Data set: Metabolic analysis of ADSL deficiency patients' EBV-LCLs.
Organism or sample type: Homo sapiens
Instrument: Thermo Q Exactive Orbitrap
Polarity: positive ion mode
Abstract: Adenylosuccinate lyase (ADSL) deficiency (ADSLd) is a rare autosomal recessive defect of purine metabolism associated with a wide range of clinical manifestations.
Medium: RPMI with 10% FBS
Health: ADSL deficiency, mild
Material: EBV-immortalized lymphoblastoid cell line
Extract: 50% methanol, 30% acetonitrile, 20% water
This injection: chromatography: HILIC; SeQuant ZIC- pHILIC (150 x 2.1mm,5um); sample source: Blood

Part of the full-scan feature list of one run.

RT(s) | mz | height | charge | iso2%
638 | 118.061 | 1.8e6 | - | -
638 | 76.039 | 1.8e6 | - | -
639 | 330.073 | 8.6e6 | 1 | 4
639 | 519.179 | 2.0e6 | 1 | -
639 | 179.049 | 1.2e6 | - | -
641 | 148.080 | 1.0e6 | - | -
641 | 106.050 | 9.9e5 | - | -
642 | 212.095 | 1.1e8 | 1 | 5
642 | 102.055 | 6.6e6 | 1 | -
642 | 194.085 | 5.8e6 | - | -
643 | 148.060 | 2.1e8 | 1 | 1
643 | 130.050 | 4.4e7 | 1 | 1
643 | 171.076 | 5.0e6 | 1 | -
643 | 359.148 | 1.3e6 | 1 | -
644 | 664.116 | 1.0e7 | 1 | 6
644 | 84.044 | 3.8e6 | 1 | -
646 | 102.055 | 6.4e6 | - | -
646 | 118.061 | 5.6e6 | 1 | -
646 | 332.562 | 4.2e6 | 2 | -
646 | 88.076 | 9.9e5 | - | -
647 | 171.113 | 1.1e7 | - | -
647 | 83.060 | 5.4e6 | - | -
647 | 123.055 | 4.1e6 | - | -
647 | 192.024 | 1.2e6 | - | -
648 | 189.123 | 3.2e6 | - | -
648 | 116.071 | 1.3e6 | - | -
649 | 361.183 | 1.7e6 | 1 | -
651 | 250.051 | 2.3e6 | - | -
651 | 216.062 | 1.5e6 | - | -
652 | 101.071 | 8.4e6 | - | -
652 | 124.087 | 6.2e6 | - | -
652 | 102.055 | 1.5e6 | - | -
652 | 88.076 | 1.1e6 | - | -
654 | 128.954 | 1.0e6 | - | -
658 | 143.082 | 2.7e6 | - | -
661 | 139.018 | 1.2e6 | - | -
662 | 83.060 | 4.4e6 | - | -
662 | 176.103 | 2.7e6 | 1 | -
662 | 178.009 | 1.2e6 | - | -
663 | 134.045 | 1.0e7 | 1 | -
663 | 159.076 | 1.3e6 | - | -
666 | 184.060 | 2.2e6 | - | -
666 | 427.106 | 1.6e6 | 1 | -
666 | 156.042 | 1.1e6 | - | -
668 | 184.073 | 9.3e8 | 1 | 1
668 | 367.139 | 1.5e7 | 1 | 2
668 | 395.161 | 4.8e6 | 1 | -
668 | 185.071 | 3.2e6 | - | -
668 | 578.227 | 1.7e6 | 1 | -
668 | 600.209 | 1.1e6 | 1 | -
668 | 245.113 | 8.9e5 | - | -
668 | 98.984 | 8.9e5 | - | -
670 | 262.051 | 2.3e7 | 1 | 3
670 | 206.055 | 2.0e7 | 1 | -
670 | 83.060 | 4.8e6 | - | -
670 | 389.121 | 4.0e6 | 1 | -
670 | 125.000 | 1.9e6 | - | -
670 | 628.230 | 1.2e6 | 1 | -
671 | 101.071 | 7.9e6 | - | -
671 | 417.143 | 5.7e6 | 1 | -
671 | 284.033 | 1.2e6 | - | -
671 | 184.105 | 1.2e6 | - | -
671 | 184.102 | 1.0e6 | - | -
672 | 184.099 | 2.3e6 | - | -
672 | 88.076 | 1.0e6 | - | -
673 | 184.080 | 2.9e6 | - | -
676 | 445.165 | 3.1e6 | 1 | 8
680 | 321.140 | 9.7e5 | 1 | -
681 | 104.071 | 7.3e6 | - | -
681 | 250.051 | 2.6e6 | 1 | 8
685 | 128.954 | 1.9e6 | - | -
686 | 125.071 | 1.6e6 | 1 | -
686 | 123.055 | 1.5e6 | - | -
691 | 489.115 | 1.1e6 | 1 | -
692 | 144.982 | 6.3e6 | - | -
692 | 88.076 | 9.2e5 | - | -
693 | 148.097 | 1.5e6 | - | -
696 | 88.076 | 9.1e5 | - | -
697 | 216.066 | 1.2e6 | 1 | -
699 | 234.077 | 2.2e7 | 1 | 4
699 | 74.096 | 3.3e6 | - | -
700 | 399.144 | 4.8e6 | 1 | 4
701 | 193.095 | 8.9e5 | 1 | -
702 | 608.089 | 4.3e6 | 1 | 5
702 | 204.087 | 2.3e6 | 1 | -
702 | 625.115 | 1.6e6 | 1 | 6
702 | 630.071 | 1.1e6 | 1 | 9
702 | 186.076 | 1.1e6 | 1 | -
704 | 212.043 | 1.4e6 | - | -
712 | 128.954 | 2.2e6 | - | -
717 | 143.082 | 2.4e6 | - | -
717 | 125.071 | 1.5e6 | - | -
719 | 171.113 | 8.4e6 | - | -
726 | 428.037 | 7.0e6 | 1 | 3
731 | 144.982 | 6.5e6 | - | -
731 | 166.098 | 2.6e6 | - | -
734 | 104.107 | 1.8e7 | - | -
744 | 105.110 | 6.0e6 | 1 | -
746 | 114.091 | 2.7e6 | 1 | -
748 | 104.107 | 1.1e8 | - | -
748 | 131.118 | 9.1e6 | 1 | -
755 | 83.060 | 3.5e6 | - | -
756 | 144.982 | 5.5e6 | - | -
764 | 118.086 | 1.9e7 | 1 | -
764 | 171.113 | 1.2e7 | - | -
764 | 101.071 | 9.3e6 | - | -
764 | 124.087 | 7.4e6 | - | -
764 | 136.062 | 5.5e6 | 1 | -
764 | 147.076 | 5.0e6 | 1 | -
764 | 166.098 | 2.5e6 | - | -
764 | 116.071 | 2.4e6 | 1 | -
764 | 148.097 | 2.1e6 | 1 | -
764 | 130.050 | 2.1e6 | - | -
764 | 105.110 | 2.0e6 | - | -
764 | 125.071 | 1.7e6 | - | -
764 | 142.948 | 1.5e6 | - | -
764 | 88.076 | 1.4e6 | - | -
764 | 129.102 | 1.3e6 | - | -
764 | 132.077 | 1.1e6 | - | -
769 | 242.642 | 2.5e6 | 2 | -
769 | 265.112 | 2.4e6 | 1 | 4
783 | 621.193 | 9.4e5 | - | -
788 | 508.003 | 2.3e6 | - | -
789 | 710.077 | 3.1e6 | - | -
791 | 144.982 | 4.9e6 | - | -
791 | 709.934 | 2.7e6 | - | -
791 | 710.364 | 1.3e6 | - | -
791 | 827.922 | 1.2e6 | 3 | -
793 | 621.444 | 1.2e6 | - | -
794 | 710.221 | 2.2e6 | - | -
794 | 709.791 | 2.2e6 | 1 | -
794 | 828.089 | 1.5e6 | 3 | -
794 | 621.318 | 1.4e6 | - | -
794 | 621.569 | 9.0e5 | - | -
794 | 709.648 | 8.9e5 | 1 | -
796 | 247.094 | 9.3e5 | 1 | -
801 | 171.113 | 7.6e6 | - | -
801 | 144.982 | 5.3e6 | - | -
801 | 143.082 | 2.0e6 | - | -
802 | 136.062 | 7.8e6 | 1 | -
806 | 144.982 | 4.6e6 | - | -
813 | 160.076 | 1.8e6 | - | -
816 | 171.113 | 7.2e6 | - | -
816 | 203.150 | 6.0e6 | 1 | -
819 | 234.077 | 4.7e6 | 1 | -
819 | 164.128 | 2.9e6 | 1 | -
827 | 177.102 | 1.4e6 | - | -
829 | 160.076 | 3.4e6 | 1 | -
832 | 160.076 | 3.2e6 | - | -
839 | 144.982 | 5.1e6 | - | -
839 | 185.129 | 9.5e5 | - | -
845 | 369.250 | 1.0e6 | 1 | -
847 | 189.160 | 3.4e6 | 1 | -
861 | 144.982 | 4.5e6 | - | -
867 | 133.097 | 2.1e6 | - | -
867 | 116.071 | 1.8e6 | 1 | -
870 | 144.982 | 4.2e6 | - | -
874 | 161.128 | 2.7e6 | - | -
877 | 161.128 | 3.5e6 | 1 | -
880 | 139.018 | 2.1e6 | - | -
882 | 144.982 | 4.4e6 | - | -
900 | 246.181 | 1.8e6 | 1 | -
901 | 157.170 | 1.2e6 | - | -
904 | 101.071 | 5.0e6 | - | -
908 | 139.018 | 2.2e6 | - | -
914 | 171.113 | 6.2e6 | - | -
922 | 147.113 | 1.2e6 | 1 | -
937 | 175.119 | 2.9e7 | - | -
941 | 144.982 | 5.0e6 | - | -
941 | 139.018 | 2.2e6 | - | -
947 | 171.113 | 6.2e6 | - | -
947 | 101.071 | 4.2e6 | - | -
947 | 104.071 | 3.3e6 | - | -
949 | 175.119 | 9.4e7 | 1 | -
949 | 386.207 | 1.9e6 | 1 | 4
950 | 176.116 | 1.5e6 | 1 | -
956 | 104.071 | 3.2e6 | - | -
985 | 175.119 | 2.3e6 | - | -
998 | 171.113 | 6.2e6 | - | -
998 | 144.982 | 4.5e6 | - | -
1029 | 144.982 | 4.4e6 | - | -
1046 | 139.018 | 2.5e6 | 1 | -
1048 | 171.113 | 6.0e6 | - | -
1057 | 144.982 | 4.0e6 | - | -
1064 | 144.982 | 4.1e6 | - | -
1078 | 168.946 | 1.3e7 | - | -
1083 | 83.060 | 1.5e6 | - | -
1084 | 252.928 | 3.6e6 | - | -
1084 | 526.883 | 2.2e6 | 1 | 4
1084 | 212.936 | 2.1e6 | - | -
1084 | 106.972 | 1.8e6 | - | -
1084 | 105.042 | 1.7e6 | 1 | -
1084 | 128.949 | 1.1e6 | - | -
1084 | 128.958 | 9.2e5 | - | -
1086 | 144.927 | 4.6e6 | - | -
1086 | 380.900 | 3.7e6 | 1 | 3
1086 | 402.882 | 2.5e6 | 1 | -
1086 | 464.883 | 1.8e6 | 1 | 4
1086 | 380.874 | 1.5e6 | 1 | -
1086 | 548.865 | 1.4e6 | 1 | -
1086 | 486.865 | 1.3e6 | 1 | -
1086 | 632.847 | 1.0e6 | 1 | -
1086 | 446.846 | 9.0e5 | - | -
1087 | 128.953 | 1.3e8 | 1 | 1
1087 | 168.946 | 2.5e7 | 1 | 1
1087 | 234.918 | 2.2e7 | 1 | 1
1087 | 274.910 | 1.1e7 | 1 | 2
1087 | 296.918 | 7.0e6 | 1 | 2
1087 | 318.900 | 6.8e6 | 1 | 2
1087 | 340.882 | 3.5e6 | 1 | -
1087 | 424.864 | 1.3e6 | 1 | -
1088 | 208.938 | 2.7e6 | - | -
1088 | 358.918 | 1.3e6 | - | -
1088 | 309.203 | 9.2e5 | 1 | -
1092 | 334.874 | 9.4e5 | - | -
1093 | 250.892 | 2.7e6 | 1 | 8
1093 | 290.884 | 1.3e6 | - | -
1093 | 312.892 | 8.9e5 | - | -
1094 | 144.927 | 1.8e7 | 1 | 8
1094 | 184.920 | 3.7e6 | - | -
1096 | 160.901 | 3.4e6 | - | -
1097 | 171.149 | 8.8e5 | - | -
1098 | 168.946 | 1.6e6 | - | -
1098 | 176.875 | 1.0e6 | - | -
1100 | 78.956 | 2.5e6 | - | -
1100 | 200.894 | 1.7e6 | - | -
1100 | 266.866 | 1.1e6 | - | -
1102 | 160.901 | 1.1e7 | - | -
1102 | 162.899 | 1.6e6 | - | -
1103 | 94.930 | 3.2e6 | - | -
1105 | 176.875 | 4.1e6 | - | -
1105 | 178.873 | 9.3e5 | - | -
1106 | 250.051 | 4.1e6 | 1 | 8
1111 | 124.087 | 2.1e6 | - | -
1112 | 144.982 | 3.7e6 | - | -
1120 | 83.060 | 1.3e6 | - | -
1122 | 171.113 | 4.9e6 | - | -
1128 | 101.071 | 2.5e6 | - | -
1137 | 171.113 | 5.8e6 | - | -
1145 | 89.107 | 1.4e6 | - | -
1145 | 72.081 | 9.7e5 | - | -
1152 | 89.107 | 1.5e6 | - | -
1162 | 144.982 | 3.3e6 | - | -
1162 | 163.133 | 9.3e5 | - | -
1175 | 171.113 | 5.1e6 | - | -
1177 | 89.107 | 1.7e6 | - | -
1179 | 72.081 | 1.1e6 | - | -
1181 | 171.113 | 5.7e6 | - | -
1181 | 189.123 | 1.1e6 | - | -
1212 | 118.086 | 7.6e6 | - | -
1212 | 139.018 | 2.5e6 | - | -
1227 | 234.077 | 5.8e6 | - | -
1255 | 287.222 | 1.9e6 | 1 | -
1258 | 304.248 | 6.2e6 | 1 | 2
1264 | 171.113 | 6.5e6 | - | -
1264 | 194.085 | 3.4e6 | 1 | 4
1264 | 213.098 | 2.5e6 | - | -
1273 | 276.196 | 1.3e6 | 1 | -
1281 | 144.982 | 6.0e6 | - | -
1283 | 279.159 | 8.8e5 | - | -
1292 | 144.982 | 6.1e6 | - | -
1310 | 144.982 | 9.0e6 | - | -
1310 | 146.980 | 4.0e6 | - | -
1324 | 151.032 | 8.9e5 | - | -
1328 | 118.086 | 7.4e6 | - | -
1330 | 144.982 | 8.5e6 | - | -
1340 | 144.982 | 8.8e6 | - | -
1340 | 146.980 | 4.1e6 | - | -
1362 | 101.071 | 4.9e6 | - | -
1370 | 144.982 | 8.9e6 | - | -
1377 | 118.086 | 6.9e6 | - | -
1400 | 144.982 | 8.4e6 | - | -
1423 | 304.300 | 1.8e6 | 1 | -
1424 | 228.269 | 1.7e6 | 1 | -
1433 | 83.060 | 5.0e6 | - | -
1448 | 101.071 | 6.7e6 | - | -
1450 | 83.060 | 4.7e6 | - | -
1454 | 171.113 | 6.2e6 | - | -
1477 | 83.060 | 4.9e6 | - | -
1485 | 101.071 | 8.0e6 | - | -
